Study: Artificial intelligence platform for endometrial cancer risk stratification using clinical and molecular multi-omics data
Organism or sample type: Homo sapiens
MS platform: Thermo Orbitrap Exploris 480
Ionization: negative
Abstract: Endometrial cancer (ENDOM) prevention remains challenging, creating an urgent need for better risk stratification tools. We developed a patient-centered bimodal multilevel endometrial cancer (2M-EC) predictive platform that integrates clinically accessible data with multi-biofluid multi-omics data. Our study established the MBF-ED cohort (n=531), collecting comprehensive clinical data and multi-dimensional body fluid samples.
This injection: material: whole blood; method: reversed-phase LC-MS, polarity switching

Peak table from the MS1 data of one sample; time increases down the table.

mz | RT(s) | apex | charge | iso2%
112.986 | 594 | 2.0e6 | - | -
389.309 | 594 | 6.7e5 | - | -
159.976 | 594 | 6.5e6 | - | -
116.921 | 594 | 6.2e6 | - | -
742.538 | 594 | 3.8e6 | 1 | -
156.981 | 594 | 3.1e6 | - | -
161.914 | 595 | 6.4e6 | - | -
134.895 | 595 | 6.1e6 | - | -
387.326 | 595 | 2.3e6 | 1 | -
136.892 | 595 | 2.0e6 | - | -
584.417 | 595 | 8.9e5 | - | -
135.895 | 595 | 8.4e5 | - | -
207.878 | 595 | 8.4e5 | - | -
98.939 | 596 | 5.2e6 | - | -
117.929 | 596 | 2.5e6 | - | -
805.571 | 596 | 2.5e6 | 1 | -
623.525 | 596 | 1.3e6 | 1 | -
241.217 | 596 | 1.0e6 | - | -
492.309 | 596 | 6.8e5 | 1 | -
99.926 | 596 | 6.2e6 | 1 | 5
915.549 | 596 | 1.1e6 | 1 | -
551.468 | 597 | 3.4e6 | 1 | -
802.594 | 597 | 6.2e5 | - | -
591.390 | 598 | 6.8e6 | 1 | 9
519.405 | 598 | 6.3e6 | 1 | -
411.384 | 598 | 3.6e6 | - | -
323.295 | 598 | 9.2e5 | - | -
99.926 | 598 | 5.8e6 | 1 | -
818.591 | 598 | 2.5e6 | 1 | 10
744.554 | 598 | 2.3e6 | 1 | -
794.545 | 598 | 1.4e6 | - | -
561.379 | 598 | 1.1e6 | 1 | -
397.332 | 598 | 8.5e5 | - | -
541.447 | 598 | 8.1e5 | - | -
873.597 | 598 | 7.5e5 | - | -
654.385 | 598 | 5.9e5 | - | -
776.559 | 599 | 2.1e6 | 1 | 19
479.411 | 599 | 1.4e6 | 1 | -
337.275 | 599 | 8.8e5 | - | -
795.550 | 600 | 2.2e6 | 1 | 17
668.401 | 600 | 9.5e5 | - | -
758.496 | 600 | 7.0e5 | 1 | -
847.534 | 600 | 6.1e5 | 1 | -
89.024 | 600 | 3.0e6 | - | -
113.926 | 600 | 2.5e6 | - | -
100.937 | 600 | 7.7e5 | - | -
96.960 | 601 | 3.5e6 | - | -
569.479 | 601 | 1.9e6 | - | -
425.400 | 601 | 1.2e6 | 1 | -
531.442 | 602 | 3.9e6 | - | -
839.518 | 602 | 2.1e6 | 1 | -
425.363 | 602 | 1.5e6 | 1 | -
381.374 | 602 | 1.4e6 | - | -
734.508 | 602 | 1.3e6 | 1 | -
768.556 | 602 | 8.0e5 | 1 | -
845.609 | 602 | 8.0e5 | 1 | -
277.148 | 602 | 7.8e5 | 2 | -
847.581 | 602 | 6.0e6 | 1 | 15
620.453 | 602 | 4.6e6 | 1 | -
505.426 | 602 | 3.7e6 | 1 | 7
865.534 | 602 | 3.2e6 | 1 | -
626.547 | 602 | 1.8e6 | 1 | -
911.565 | 602 | 1.4e6 | 1 | 21
278.225 | 602 | 1.3e6 | 2 | -
657.383 | 602 | 1.0e6 | 1 | -
607.385 | 602 | 9.7e5 | 1 | -
444.315 | 602 | 7.3e5 | - | -
820.559 | 602 | 7.2e5 | - | -
784.513 | 602 | 5.8e5 | 1 | -
102.932 | 603 | 2.7e6 | - | -
788.520 | 603 | 6.0e5 | - | -
99.926 | 604 | 6.0e6 | - | -
770.570 | 604 | 1.0e6 | - | -
375.327 | 604 | 8.9e5 | 1 | -
862.559 | 604 | 8.0e5 | 1 | -
814.540 | 604 | 6.5e5 | - | -
891.549 | 605 | 4.1e6 | 1 | -
844.606 | 605 | 1.5e6 | - | -
581.514 | 605 | 8.7e5 | 1 | -
889.577 | 605 | 7.0e5 | - | -
96.960 | 606 | 3.2e6 | - | -
773.533 | 606 | 1.2e6 | 1 | -
481.299 | 606 | 6.6e5 | - | -
435.384 | 607 | 7.9e5 | 1 | -
98.395 | 608 | 1.9e6 | - | -
491.320 | 608 | 6.3e5 | 1 | -
112.985 | 608 | 1.9e6 | - | -
532.445 | 608 | 1.6e6 | - | -
99.926 | 609 | 6.0e6 | - | -
834.528 | 609 | 4.1e6 | - | -
96.960 | 609 | 3.5e6 | - | -
381.374 | 609 | 1.7e6 | 1 | -
278.156 | 609 | 1.2e6 | - | -
873.596 | 609 | 5.9e5 | - | -
363.327 | 610 | 3.5e6 | 1 | -
529.463 | 610 | 6.2e5 | - | -
381.337 | 610 | 1.0e6 | 1 | -
495.315 | 611 | 4.0e6 | 1 | -
98.395 | 611 | 2.9e6 | - | -
505.335 | 611 | 2.7e6 | 1 | -
815.518 | 611 | 2.4e6 | 1 | -
389.342 | 611 | 2.1e6 | 1 | -
98.507 | 611 | 1.4e6 | - | -
100.936 | 611 | 1.3e6 | - | -
729.507 | 611 | 7.2e5 | - | -
636.429 | 611 | 6.5e5 | 1 | -
439.379 | 612 | 5.6e6 | 1 | -
102.932 | 612 | 2.7e6 | - | -
750.507 | 612 | 7.9e5 | 1 | -
853.534 | 612 | 9.0e5 | 1 | -
762.507 | 612 | 8.8e5 | 1 | -
100.926 | 613 | 7.2e5 | - | -
790.539 | 614 | 2.6e6 | 1 | 14
865.579 | 614 | 2.1e6 | 1 | -
445.368 | 614 | 1.5e6 | 1 | -
840.528 | 614 | 1.4e6 | - | -
521.421 | 614 | 1.3e6 | - | -
529.426 | 614 | 4.4e6 | 1 | -
351.327 | 615 | 1.7e6 | 1 | -
100.936 | 616 | 1.2e6 | - | -
622.468 | 616 | 9.4e5 | 1 | -
100.939 | 616 | 6.4e5 | - | -
116.921 | 616 | 4.8e6 | - | -
752.559 | 616 | 1.7e6 | 1 | 20
595.494 | 617 | 2.0e6 | 1 | -
569.478 | 617 | 1.6e6 | 1 | -
838.560 | 618 | 3.6e6 | 1 | -
764.522 | 618 | 2.8e6 | 1 | -
814.515 | 618 | 1.6e6 | - | -
479.320 | 618 | 6.5e5 | - | -
809.518 | 619 | 6.6e5 | - | -
98.939 | 620 | 4.4e6 | - | -
738.507 | 620 | 1.6e6 | 1 | -
817.534 | 620 | 6.4e6 | 1 | 12
102.932 | 620 | 2.5e6 | - | -
791.516 | 620 | 2.4e6 | 1 | 16
740.523 | 620 | 1.3e6 | 1 | -
788.544 | 620 | 7.4e5 | - | -
472.347 | 620 | 6.3e5 | 1 | -
425.363 | 620 | 6.1e5 | 1 | -
714.507 | 620 | 5.7e5 | - | -
726.544 | 621 | 3.9e6 | 1 | 12
96.960 | 621 | 2.9e6 | - | -
814.560 | 621 | 1.9e6 | 1 | -
893.565 | 621 | 1.9e6 | 1 | -
121.029 | 621 | 1.5e6 | - | -
292.171 | 621 | 7.0e5 | 2 | -
762.507 | 622 | 4.6e6 | 1 | -
890.589 | 622 | 6.7e5 | 1 | -
571.497 | 622 | 6.1e5 | 1 | 41
598.516 | 622 | 6.3e6 | 1 | 7
377.342 | 622 | 1.2e6 | 1 | -
102.932 | 623 | 2.5e6 | - | -
533.457 | 623 | 1.8e6 | 1 | -
325.311 | 623 | 1.5e6 | 1 | -
391.358 | 623 | 7.6e5 | - | -
423.420 | 623 | 6.9e5 | 1 | -
446.331 | 623 | 5.8e5 | 1 | -
850.559 | 624 | 1.1e6 | 1 | -
790.539 | 624 | 4.3e6 | 1 | -
746.514 | 624 | 8.4e5 | - | -
96.396 | 624 | 7.6e5 | - | -
99.926 | 625 | 5.4e6 | 1 | -
493.336 | 625 | 7.1e5 | 1 | -
115.076 | 625 | 4.6e6 | - | -
98.939 | 625 | 4.5e6 | - | -
113.926 | 625 | 2.2e6 | - | -
840.530 | 626 | 2.1e6 | - | -
964.537 | 626 | 6.0e5 | 1 | -
507.351 | 629 | 7.0e5 | 1 | -
736.524 | 630 | 1.3e6 | 1 | -
762.540 | 630 | 5.3e6 | 1 | -
116.921 | 630 | 4.6e6 | - | -
810.528 | 630 | 2.8e6 | 1 | 14
685.528 | 630 | 2.0e6 | 1 | 11
759.565 | 630 | 1.4e6 | 1 | 14
748.521 | 630 | 1.0e6 | - | -
764.519 | 631 | 1.5e6 | 1 | -
100.937 | 631 | 1.2e6 | - | -
738.507 | 632 | 3.0e6 | 1 | -
773.532 | 632 | 2.8e6 | 1 | -
102.932 | 632 | 2.7e6 | - | -
772.528 | 632 | 2.6e6 | - | -
895.580 | 632 | 6.4e5 | 1 | -
115.076 | 633 | 4.5e6 | - | -
866.591 | 634 | 4.1e6 | 1 | 13
746.513 | 634 | 3.7e6 | 1 | -
391.358 | 634 | 2.2e6 | 1 | -
792.554 | 634 | 2.0e6 | 1 | 15
100.937 | 634 | 6.5e5 | - | -
395.389 | 634 | 3.3e6 | 1 | 5
561.489 | 634 | 3.0e6 | 1 | 10
98.939 | 635 | 4.4e6 | - | -
113.926 | 635 | 2.2e6 | - | -
199.170 | 636 | 9.0e5 | 1 | -
845.556 | 636 | 4.4e6 | 1 | -
913.580 | 636 | 1.4e6 | 1 | -
236.105 | 636 | 7.0e5 | - | -
96.960 | 637 | 3.1e6 | - | -
121.029 | 637 | 1.9e6 | 1 | -
171.139 | 637 | 5.9e5 | - | -
116.921 | 638 | 4.7e6 | - | -
115.076 | 638 | 6.4e6 | 1 | -
227.202 | 638 | 1.5e6 | - | -
93.729 | 638 | 1.2e6 | - | -
744.554 | 639 | 3.1e6 | 1 | 12
383.353 | 639 | 9.7e5 | 1 | -
940.537 | 639 | 9.2e5 | 1 | 22
99.926 | 639 | 5.7e6 | 1 | -
98.939 | 639 | 4.3e6 | - | -
816.531 | 639 | 3.2e6 | - | -
150.890 | 640 | 7.3e5 | - | -
93.398 | 641 | 7.9e5 | - | -
353.342 | 641 | 6.6e6 | 1 | 4
96.960 | 641 | 3.1e6 | - | -
760.513 | 641 | 1.6e6 | 1 | -
881.518 | 641 | 1.6e6 | 1 | -
117.919 | 641 | 1.3e6 | - | -
202.940 | 641 | 1.2e6 | - | -
201.941 | 642 | 1.3e6 | - | -
134.895 | 643 | 6.9e6 | - | -
116.921 | 643 | 4.5e6 | - | -
136.892 | 643 | 2.3e6 | - | -
113.926 | 643 | 2.0e6 | - | -
204.940 | 643 | 1.9e6 | - | -
94.981 | 643 | 1.7e6 | - | -
198.942 | 643 | 1.1e6 | - | -
200.940 | 643 | 7.7e5 | - | -
786.529 | 643 | 3.2e6 | 1 | 24
740.523 | 643 | 1.3e6 | 1 | -
135.895 | 643 | 8.3e5 | - | -
210.849 | 643 | 6.0e5 | - | -
599.320 | 643 | 6.0e5 | - | -
209.850 | 643 | 5.9e5 | - | -
886.553 | 644 | 1.2e6 | - | -
212.850 | 644 | 9.7e5 | - | -
95.976 | 644 | 8.7e5 | - | -
177.860 | 644 | 8.2e5 | - | -
118.927 | 644 | 7.1e5 | - | -
178.859 | 644 | 6.7e5 | - | -
174.861 | 644 | 6.6e5 | - | -
826.560 | 645 | 6.2e6 | 1 | 19
161.914 | 645 | 5.3e6 | - | -
852.575 | 645 | 1.4e6 | 1 | 18
323.021 | 645 | 1.2e6 | - | -
207.878 | 645 | 1.2e6 | - | -
449.131 | 645 | 9.9e5 | - | -
180.860 | 645 | 9.8e5 | - | -
205.878 | 645 | 7.4e5 | - | -
204.879 | 645 | 7.2e5 | - | -
359.990 | 645 | 7.0e5 | - | -
162.914 | 645 | 6.5e5 | - | -
461.131 | 645 | 6.1e5 | - | -
239.085 | 645 | 6.8e6 | 2 | -
379.050 | 645 | 5.0e6 | 2 | -
246.075 | 645 | 2.5e6 | 2 | -
266.018 | 645 | 2.3e6 | 2 | -
252.364 | 645 | 2.0e6 | - | -
225.059 | 645 | 1.8e6 | - | -
200.859 | 645 | 1.8e6 | - | -
231.059 | 645 | 1.8e6 | 2 | -
225.070 | 645 | 1.5e6 | 2 | -
369.006 | 645 | 1.3e6 | - | -
342.000 | 645 | 1.3e6 | - | -
279.614 | 645 | 1.2e6 | - | -
232.059 | 645 | 1.1e6 | - | -
239.076 | 645 | 1.0e6 | - | -
259.010 | 645 | 1.0e6 | - | -
280.622 | 645 | 1.0e6 | - | -
300.005 | 645 | 1.0e6 | - | -
850.558 | 645 | 8.2e5 | - | -
245.067 | 645 | 8.2e5 | - | -
332.174 | 645 | 7.6e5 | - | -
240.083 | 645 | 6.8e5 | - | -
201.880 | 645 | 6.2e5 | - | -
300.039 | 645 | 5.9e5 | - | -
79.957 | 645 | 5.8e5 | - | -
248.080 | 646 | 3.8e6 | 2 | -
191.020 | 646 | 3.1e6 | 1 | -
172.998 | 646 | 3.0e6 | - | -
348.998 | 646 | 2.9e6 | 1 | 13
579.027 | 646 | 2.4e6 | 1 | -
215.012 | 646 | 2.3e6 | 3 | -
164.012 | 646 | 2.3e6 | - | -
173.996 | 646 | 1.2e6 | - | -
254.623 | 646 | 1.1e6 | 2 | -
173.496 | 646 | 1.0e6 | - | -
241.072 | 646 | 1.0e6 | - | -
568.606 | 646 | 8.0e5 | - | -
128.035 | 646 | 7.7e5 | - | -
497.168 | 646 | 7.4e5 | - | -
535.820 | 646 | 7.2e5 | - | -
351.998 | 646 | 6.4e5 | - | -
585.353 | 646 | 6.4e5 | - | -
111.009 | 646 | 6.3e5 | - | -
344.006 | 647 | 3.8e6 | 1 | 12
402.995 | 647 | 2.9e6 | - | -
145.038 | 647 | 2.2e6 | - | -
329.030 | 647 | 1.9e6 | - | -
377.034 | 647 | 1.7e6 | 2 | -
368.985 | 647 | 1.7e6 | - | -
369.983 | 647 | 1.7e6 | - | -
171.499 | 647 | 1.3e6 | - | -
247.094 | 647 | 1.1e6 | - | -
342.998 | 647 | 1.1e6 | - | -
405.387 | 647 | 8.3e5 | 3 | -
123.043 | 647 | 7.6e5 | - | -
403.556 | 647 | 7.5e5 | - | -
273.073 | 647 | 7.2e5 | - | -
601.009 | 647 | 7.1e5 | - | -
370.980 | 647 | 6.4e5 | - | -
299.008 | 647 | 6.4e5 | - | -
390.041 | 647 | 6.1e5 | - | -
426.022 | 647 | 5.9e6 | 1 | -
505.989 | 647 | 4.9e6 | 3 | -
78.959 | 647 | 1.8e6 | - | -
568.362 | 647 | 1.5e6 | 1 | -
365.988 | 647 | 1.4e6 | - | -
433.236 | 647 | 8.1e5 | - | -
315.254 | 647 | 6.9e5 | - | -
506.992 | 647 | 5.7e5 | 3 | -
313.065 | 648 | 6.2e6 | 1 | -
335.047 | 648 | 3.3e6 | 1 | -
295.228 | 648 | 3.3e6 | - | -
527.971 | 648 | 2.6e6 | 1 | -
297.244 | 648 | 2.4e6 | - | -
445.332 | 648 | 1.8e6 | 1 | -
593.479 | 648 | 1.7e6 | 1 | -
537.416 | 648 | 1.3e6 | 1 | -
311.223 | 648 | 1.2e6 | - | -
417.017 | 648 | 1.2e6 | 2 | -
271.228 | 648 | 1.1e6 | - | -
595.494 | 648 | 1.1e6 | 1 | -
313.239 | 648 | 1.1e6 | - | -
478.294 | 648 | 9.9e5 | - | -
573.453 | 648 | 9.3e5 | 1 | -
269.212 | 648 | 9.3e5 | - | -
557.320 | 648 | 9.0e5 | - | -
517.390 | 648 | 8.9e5 | 1 | -
591.463 | 648 | 8.7e5 | 1 | -
309.207 | 648 | 8.6e5 | - | -
171.103 | 648 | 8.0e5 | - | -
465.359 | 648 | 7.6e5 | - | -
158.939 | 648 | 7.6e5 | - | -
539.432 | 648 | 7.1e5 | 1 | -
566.347 | 648 | 6.2e5 | - | -
519.406 | 648 | 6.1e5 | - | -
194.906 | 648 | 6.1e5 | - | -
435.252 | 648 | 6.0e5 | - | -
327.218 | 648 | 5.9e5 | - | -
277.217 | 649 | 5.1e6 | 1 | -
253.217 | 649 | 5.0e6 | 1 | -
582.378 | 649 | 4.9e6 | 1 | 8
508.341 | 649 | 4.9e6 | 1 | 6
303.233 | 649 | 4.4e6 | 1 | -
504.310 | 649 | 3.3e6 | 1 | -
363.252 | 649 | 3.0e6 | 1 | -
580.362 | 649 | 2.7e6 | 1 | -
309.280 | 649 | 2.5e6 | 1 | -
381.174 | 649 | 2.5e6 | - | -
357.029 | 649 | 2.3e6 | 1 | -
540.331 | 649 | 2.3e6 | 1 | -
361.236 | 649 | 2.3e6 | - | -
327.233 | 649 | 2.1e6 | 1 | 18
293.212 | 649 | 2.0e6 | 1 | -
112.986 | 649 | 1.9e6 | - | -
379.158 | 649 | 1.7e6 | - | -
349.236 | 649 | 1.7e6 | - | -
307.264 | 649 | 1.6e6 | - | -
549.953 | 649 | 1.6e6 | - | -
337.236 | 649 | 1.5e6 | - | -
269.249 | 649 | 1.4e6 | - | -
476.279 | 649 | 1.4e6 | 1 | -
305.249 | 649 | 1.3e6 | - | -
347.220 | 649 | 1.3e6 | - | -
447.349 | 649 | 1.2e6 | 1 | -
636.350 | 649 | 1.1e6 | 1 | -
365.268 | 649 | 9.7e5 | - | -
329.249 | 649 | 9.5e5 | - | -
500.278 | 649 | 9.4e5 | - | -
575.468 | 649 | 9.0e5 | 1 | -
463.343 | 649 | 8.7e5 | - | -
186.929 | 649 | 8.4e5 | - | -
467.375 | 649 | 8.2e5 | 1 | -
366.226 | 649 | 7.8e5 | - | -
323.220 | 649 | 7.7e5 | - | -
473.364 | 649 | 6.6e5 | - | -
449.364 | 649 | 6.6e5 | - | -
491.375 | 649 | 6.2e5 | - | -
267.233 | 649 | 6.1e5 | - | -
331.264 | 649 | 6.0e5 | - | -
425.017 | 649 | 5.8e5 | - | -
127.001 | 649 | 6.7e6 | - | -
358.995 | 649 | 6.0e5 | - | -
578.347 | 650 | 3.2e6 | 1 | -
101.061 | 650 | 1.9e6 | - | -
200.945 | 650 | 1.5e6 | - | -
96.970 | 650 | 1.2e6 | - | -
373.011 | 650 | 9.7e5 | - | -
129.976 | 650 | 8.5e5 | - | -
